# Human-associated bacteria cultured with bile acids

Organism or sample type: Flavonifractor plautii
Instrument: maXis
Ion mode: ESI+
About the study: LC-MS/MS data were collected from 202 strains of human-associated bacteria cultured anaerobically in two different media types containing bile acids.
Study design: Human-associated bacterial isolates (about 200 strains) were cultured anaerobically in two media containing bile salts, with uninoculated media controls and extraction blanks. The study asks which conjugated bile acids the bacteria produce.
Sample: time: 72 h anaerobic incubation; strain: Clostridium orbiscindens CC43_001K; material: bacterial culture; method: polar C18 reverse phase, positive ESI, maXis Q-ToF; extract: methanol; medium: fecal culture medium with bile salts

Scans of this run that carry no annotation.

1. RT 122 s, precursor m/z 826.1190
188.072 25
189.071 3
205.096 25
206.104 3
280.126 3
287.955 2
412.102 2
434.095 2
454.235 2
478.100 2
622.029 100
623.034 17
664.040 2

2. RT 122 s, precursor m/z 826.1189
188.070 39
205.100 12
206.102 3
540.006 2
622.029 100
623.030 17

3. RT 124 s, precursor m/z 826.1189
159.092 2
188.071 38
189.075 4
205.097 17
206.101 2
540.011 5
622.029 100
623.032 13
624.030 3

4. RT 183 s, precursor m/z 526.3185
86.095 100
118.088 25
120.079 21
183.148 19
185.167 17
213.119 13
229.158 13
231.170 26
292.169 41
293.163 40
294.166 16
296.136 36
310.188 34
311.193 17
340.707 20
349.185 14
364.231 14
393.204 16

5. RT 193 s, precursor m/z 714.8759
159.077 26
171.148 11
199.144 100
213.120 10
223.074 51
253.186 19
298.210 20
322.142 21
326.167 12
427.270 10
505.307 13
510.477 11
526.291 9
534.277 32
548.235 37
549.232 10
584.311 37
636.269 11

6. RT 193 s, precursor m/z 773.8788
86.095 16
136.074 33
199.178 16
233.130 73
234.134 26
261.124 45
312.229 31
360.196 98
361.195 27
411.295 22
442.196 100
443.201 34
601.826 17
619.273 19
702.317 22
703.316 17
731.375 30
733.366 16

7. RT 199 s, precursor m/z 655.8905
86.094 5
195.112 8
197.129 4
227.176 5
251.174 4
263.141 36
264.140 5
296.199 6
313.148 4
360.193 100
361.194 21
395.266 11
444.250 5
459.250 4
521.322 4
540.315 5
557.326 4
612.319 4

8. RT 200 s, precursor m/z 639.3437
86.096 28
116.070 41
120.084 14
169.133 13
170.141 11
173.092 100
233.165 35
259.092 17
261.165 15
277.151 14
286.174 30
344.194 13
427.221 13
482.301 26
509.308 12
537.319 12
546.259 14
602.034 26

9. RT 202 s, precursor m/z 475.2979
86.096 12
87.099 5
110.071 21
138.069 9
211.144 4
223.155 11
229.154 100
230.155 10
234.154 5
251.151 22
279.142 6
358.206 5
374.228 10
377.042 5
392.230 7
398.218 84
399.223 20
426.217 4

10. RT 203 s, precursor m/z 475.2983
86.095 15
110.071 32
183.152 6
223.157 10
229.154 100
230.156 12
251.148 19
252.148 5
279.143 8
319.213 4
331.154 4
380.209 15
392.221 5
398.219 47
399.216 4
461.293 5
466.287 5
467.283 5

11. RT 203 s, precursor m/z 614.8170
86.096 100
87.098 20
136.075 47
189.123 54
217.136 32
245.129 14
249.158 30
277.157 70
278.157 13
360.164 11
417.177 21
440.226 29
484.268 14
502.264 18
511.262 13
530.264 25
531.260 20
601.306 15

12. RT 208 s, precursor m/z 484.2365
104.052 26
143.121 15
160.923 14
171.116 14
171.149 100
193.126 15
199.142 14
217.136 19
332.679 26
347.180 21
376.154 15
393.672 16
394.185 14
395.714 15
425.182 16
451.194 16
474.210 34
474.726 32

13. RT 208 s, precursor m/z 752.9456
136.077 7
142.948 4
195.113 4
213.139 4
263.140 22
264.138 4
360.192 100
361.195 33
474.277 4
579.306 4
622.037 4
649.260 4
676.347 5
704.408 5
707.356 4
729.934 5
751.354 4
751.432 6

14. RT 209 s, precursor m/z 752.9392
120.077 4
164.083 5
169.134 9
213.015 4
213.124 6
223.190 4
263.134 12
342.184 5
360.193 100
361.197 23
362.188 5
409.232 4
459.262 6
537.301 4
638.363 5
640.346 4
711.912 5
727.947 4

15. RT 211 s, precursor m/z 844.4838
86.095 20
141.104 14
187.139 17
211.143 19
214.126 19
229.158 100
310.211 35
358.197 16
360.192 44
377.204 14
497.315 14
544.303 14
622.037 26
674.298 18
717.420 15
728.908 17
833.845 17
844.490 22

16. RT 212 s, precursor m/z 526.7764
120.082 100
166.087 62
199.110 28
217.133 61
219.152 27
227.102 87
245.124 14
247.141 35
265.155 46
298.185 16
304.188 11
316.170 23
318.835 11
326.179 14
374.164 28
471.221 15
473.240 13
481.324 11

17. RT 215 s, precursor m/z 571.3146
86.095 20
115.086 17
153.106 15
187.145 51
197.128 17
215.139 35
229.129 15
229.156 100
230.161 18
345.115 15
359.786 17
388.925 16
407.006 18
419.988 18
439.290 18
456.720 15
554.327 18
569.310 17

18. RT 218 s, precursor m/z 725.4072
86.098 15
136.074 7
213.123 15
213.158 13
226.117 8
229.153 43
230.157 7
245.131 6
326.168 6
326.208 100
327.204 13
340.160 12
376.226 7
425.248 8
437.222 10
453.245 11
609.351 11
610.355 7

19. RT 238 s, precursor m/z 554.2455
148.005 2
184.077 1
197.061 2
216.129 1
320.172 1
382.657 1
413.255 2
453.488 1
475.706 1
484.248 1
491.188 1
500.221 1
501.218 2
518.227 2
536.236 13
537.236 4
538.233 2
554.245 100

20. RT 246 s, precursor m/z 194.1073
76.966 8
79.053 9
81.067 12
85.943 7
91.053 21
95.090 10
98.973 8
107.048 60
115.010 8
121.100 8
133.925 9
135.043 100
135.115 8
141.948 7
150.934 8
157.021 13
170.913 8
192.090 7

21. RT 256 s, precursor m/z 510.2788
86.095 8
225.145 10
233.160 11
243.066 8
258.868 8
298.106 8
315.063 8
323.015 12
347.016 8
361.803 9
403.142 8
413.781 8
418.011 9
435.817 9
471.264 8
490.241 8
508.286 10
510.283 100

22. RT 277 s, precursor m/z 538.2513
210.015 11
224.059 11
284.937 14
323.069 15
355.891 11
364.853 14
381.785 10
389.398 11
402.931 11
414.070 21
424.499 16
439.876 12
440.867 11
499.245 13
502.243 22
518.337 11
520.251 24
538.256 100

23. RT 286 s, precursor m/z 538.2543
120.087 8
140.075 9
162.918 8
172.956 9
214.878 8
232.938 9
258.947 9
300.871 8
353.006 8
363.975 12
381.843 9
383.108 10
479.104 9
516.767 10
520.251 45
521.248 9
536.225 9
538.252 100

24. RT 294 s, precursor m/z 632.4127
213.161 2
337.251 6
338.254 2
355.264 100
356.268 23
357.267 2
373.274 17
374.280 5
428.271 3
431.275 14
432.277 3
447.240 16
448.245 4
465.253 23
466.257 11
483.261 7
484.268 4

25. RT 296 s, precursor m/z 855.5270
356.271 5
431.277 11
441.134 6
447.244 47
448.255 16
449.253 5
453.269 8
465.251 62
466.254 15
483.267 15
577.761 5
629.895 4
678.339 4
678.848 5
697.133 4
700.368 5
709.915 4
855.527 100

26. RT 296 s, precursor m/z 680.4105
337.258 7
355.264 100
356.267 22
357.278 5
373.274 36
391.288 5
401.246 6
419.767 9
429.222 5
431.286 5
447.244 13
456.704 5
465.246 13
466.258 8
545.219 8
588.886 5
623.901 10
632.406 5

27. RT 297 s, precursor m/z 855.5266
131.086 4
284.236 4
311.174 4
345.311 5
373.277 6
374.285 4
431.272 8
444.210 5
447.242 67
448.247 9
465.250 53
466.254 20
467.246 8
483.264 16
484.280 5
493.183 4
606.357 6
855.527 100

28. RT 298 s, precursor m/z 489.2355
80.947 34
81.074 15
228.162 13
245.165 12
255.172 13
337.251 16
355.267 15
429.247 21
431.281 45
433.236 22
447.244 100
448.243 36
453.258 46
456.247 33
465.252 47
466.254 17
483.262 36
484.260 15

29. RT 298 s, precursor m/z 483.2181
81.066 12
109.097 13
152.057 22
245.159 18
265.034 13
311.762 15
312.139 15
317.192 13
355.258 17
402.721 14
412.251 12
420.234 22
429.234 37
447.242 100
448.244 28
465.254 50
466.259 27
469.222 17

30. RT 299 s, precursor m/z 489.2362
80.947 22
119.084 11
145.103 18
295.964 13
319.239 11
395.157 15
411.220 16
429.227 25
431.277 23
434.247 11
435.250 19
447.242 75
453.261 65
465.255 100
466.268 14
467.261 11
471.273 13
483.265 24

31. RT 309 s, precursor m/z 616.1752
222.937 40
247.925 41
268.990 42
320.993 31
351.959 62
375.764 38
375.911 30
384.050 34
393.974 32
403.722 33
428.907 33
455.984 44
457.978 31
475.998 97
477.978 76
540.006 100
557.166 49
560.014 33

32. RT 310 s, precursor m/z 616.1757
99.987 21
133.969 26
217.935 20
246.989 19
417.751 19
434.277 21
438.990 22
475.976 22
477.989 65
494.972 20
504.789 23
512.750 22
540.002 100
557.171 62
558.020 41
558.156 22
613.325 20
616.185 59

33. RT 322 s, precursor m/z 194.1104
83.973 8
91.057 6
107.049 55
107.930 13
108.052 6
112.987 5
121.993 7
122.064 8
135.044 100
149.906 6
150.978 5
155.974 5
156.972 5
160.911 6
164.983 5
166.863 5
170.915 6
185.925 6

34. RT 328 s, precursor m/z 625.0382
393.971 3
413.976 3
415.972 2
475.993 4
477.987 5
540.006 14
541.011 3
558.014 4
622.029 100
623.031 18

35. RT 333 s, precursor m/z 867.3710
86.098 8
273.992 10
288.949 6
289.942 7
326.885 6
343.813 6
371.144 8
421.983 7
453.169 100
454.173 43
455.178 14
478.059 7
541.251 6
542.359 6
558.989 8
640.691 6
644.007 10
714.390 7

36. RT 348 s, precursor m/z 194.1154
105.044 16
105.069 9
107.048 66
113.936 8
119.020 17
123.080 9
133.016 7
134.821 9
135.043 100
136.048 11
140.954 11
148.903 9
152.900 9
154.941 9
160.907 8
177.951 7
186.932 15
194.114 13

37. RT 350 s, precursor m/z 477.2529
107.086 7
229.895 11
242.966 7
295.198 8
312.962 11
318.925 10
320.960 9
395.174 13
395.227 12
413.247 12
414.230 8
431.249 31
432.260 15
439.495 10
449.260 100
450.266 32
451.261 19
472.279 8

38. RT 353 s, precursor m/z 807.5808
358.286 2
415.282 100
416.285 30
417.287 5
433.292 18
434.306 4
435.302 2
488.732 2

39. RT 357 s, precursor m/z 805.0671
357.279 7
415.282 100
416.286 22
417.287 2
433.293 16
434.295 3
608.421 6
608.920 4
609.424 2

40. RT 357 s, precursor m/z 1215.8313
431.257 5
823.539 100
824.542 52
825.546 15
826.539 2
827.536 3
829.556 4

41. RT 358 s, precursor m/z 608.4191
163.147 3
221.153 3
339.270 4
357.279 100
358.282 28
359.284 3
403.272 5
403.774 3
412.276 3
421.272 3
431.249 14
432.252 6
449.257 22
450.257 7
467.268 17
468.275 4
599.919 3
608.412 4

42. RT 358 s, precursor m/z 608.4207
121.101 4
201.163 3
221.158 5
275.203 3
339.266 5
357.279 100
358.282 28
359.287 3
403.268 6
413.236 4
431.249 13
432.248 4
449.260 23
450.263 9
451.266 4
467.267 12
468.273 4
590.412 3

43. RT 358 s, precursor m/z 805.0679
357.278 7
358.282 2
413.265 5
415.283 100
416.286 22
417.287 3
433.291 17
434.296 5
608.420 5
608.921 3

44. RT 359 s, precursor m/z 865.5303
80.948 17
337.276 39
437.270 22
441.205 6
473.240 100
474.242 19
475.184 5
475.241 27
475.787 10
478.293 29
517.247 8
627.389 5
628.393 5
653.392 5
670.897 5
807.495 5
823.537 12
824.539 10

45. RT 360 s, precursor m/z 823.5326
357.290 6
374.282 6
388.699 5
415.276 9
431.265 14
432.257 5
437.201 8
449.253 11
450.253 6
467.272 5
488.056 5
520.248 4
618.391 5
622.018 6
626.879 5
627.395 16
730.323 7
823.543 100

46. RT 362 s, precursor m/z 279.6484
81.069 37
83.084 14
86.095 35
104.105 47
112.991 37
124.999 60
131.002 51
136.929 17
147.044 15
154.945 17
162.948 25
165.054 22
184.072 100
216.980 15
225.133 32
228.976 15
236.983 16
240.102 42

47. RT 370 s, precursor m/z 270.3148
102.129 17
110.076 7
115.968 8
124.118 4
126.030 6
150.065 10
152.902 10
167.949 8
181.159 9
186.222 26
191.992 10
196.917 9
205.911 8
212.847 6
229.156 8
248.906 6
255.252 8
270.319 100

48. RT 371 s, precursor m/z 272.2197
88.075 4
90.053 6
102.128 7
118.083 6
120.088 9
133.970 4
136.040 6
149.018 9
161.091 4
168.863 8
183.167 5
186.222 27
188.918 6
205.042 4
206.099 5
214.080 6
254.246 8
270.316 100

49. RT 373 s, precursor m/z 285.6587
104.104 61
126.967 76
138.056 65
156.979 60
158.042 86
168.990 84
176.956 58
184.072 63
202.867 66
209.055 100
210.964 68
217.037 58
223.171 60
228.983 53
235.882 53
256.113 58
258.048 55
283.123 61

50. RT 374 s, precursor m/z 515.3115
86.099 11
104.106 67
125.096 4
146.979 13
180.924 4
183.912 4
214.003 4
216.926 4
313.269 13
334.925 4
339.186 4
417.893 5
418.988 4
428.768 4
459.251 100
459.330 5
460.252 17
478.260 4

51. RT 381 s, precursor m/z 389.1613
91.054 63
92.058 12
149.022 12
211.026 45
212.022 15
229.035 79
247.047 100
248.050 25
249.044 14
270.051 12
287.052 68
288.056 15
289.047 12
323.074 47
324.073 15
325.053 17
332.230 13
351.282 12

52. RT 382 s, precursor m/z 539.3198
79.056 9
86.095 7
102.093 14
104.106 9
123.115 6
144.079 6
176.004 7
203.064 10
225.960 6
280.208 6
283.265 5
340.319 14
347.184 7
370.246 7
421.305 6
497.100 6
504.339 8
539.318 100

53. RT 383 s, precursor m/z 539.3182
78.929 10
80.946 9
156.997 10
163.074 12
186.915 11
192.964 10
252.878 9
261.907 10
262.957 11
283.273 13
308.909 10
339.291 11
398.273 9
412.959 10
434.231 9
437.202 9
476.033 11
539.321 100

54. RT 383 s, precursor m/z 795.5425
99.984 12
125.060 10
156.916 9
184.077 18
206.044 10
246.198 10
283.034 10
340.301 13
370.046 12
402.030 13
493.231 12
504.733 15
512.201 10
637.130 10
685.081 10
694.983 10
740.346 13
795.552 100

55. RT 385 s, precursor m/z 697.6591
83.062 12
147.119 9
153.051 9
184.072 38
211.008 11
288.911 8
307.181 10
308.187 9
326.144 10
349.011 9
360.325 100
361.332 30
363.183 11
387.007 9
404.771 8
429.751 8
475.127 8
624.174 10

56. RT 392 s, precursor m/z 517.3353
82.944 6
83.062 6
107.969 12
128.957 7
155.036 9
157.080 6
207.058 9
216.929 6
219.950 7
232.997 7
233.087 9
238.975 6
259.194 6
302.835 7
432.201 6
459.339 14
460.330 9
517.335 100

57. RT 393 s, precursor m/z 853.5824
184.881 5
207.104 5
215.037 6
264.259 6
292.105 5
301.132 4
339.028 4
361.331 5
362.996 5
452.835 4
459.042 4
489.063 4
533.761 5
625.145 6
771.991 5
832.058 5
851.707 4
853.588 100

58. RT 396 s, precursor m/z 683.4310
184.075 8
184.889 16
233.227 10
240.040 7
242.140 7
251.216 8
272.154 7
337.149 8
343.135 13
348.082 12
363.213 7
483.119 8
592.228 7
597.337 13
619.176 7
650.060 8
657.966 7
683.433 100

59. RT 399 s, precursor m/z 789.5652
104.108 5
110.903 4
124.998 10
184.073 100
186.124 5
217.085 5
265.275 5
353.162 5
379.185 4
437.197 5
458.426 4
478.219 4
513.277 4
539.185 4
617.295 5
651.725 5
748.240 5
789.559 49

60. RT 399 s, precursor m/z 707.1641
86.095 3
100.955 3
111.113 4
111.861 4
125.001 7
125.024 4
184.074 100
185.077 10
202.005 3
331.960 3
363.276 4
429.301 3
433.154 4
507.262 4
555.998 4
676.380 3
697.450 3
705.413 3
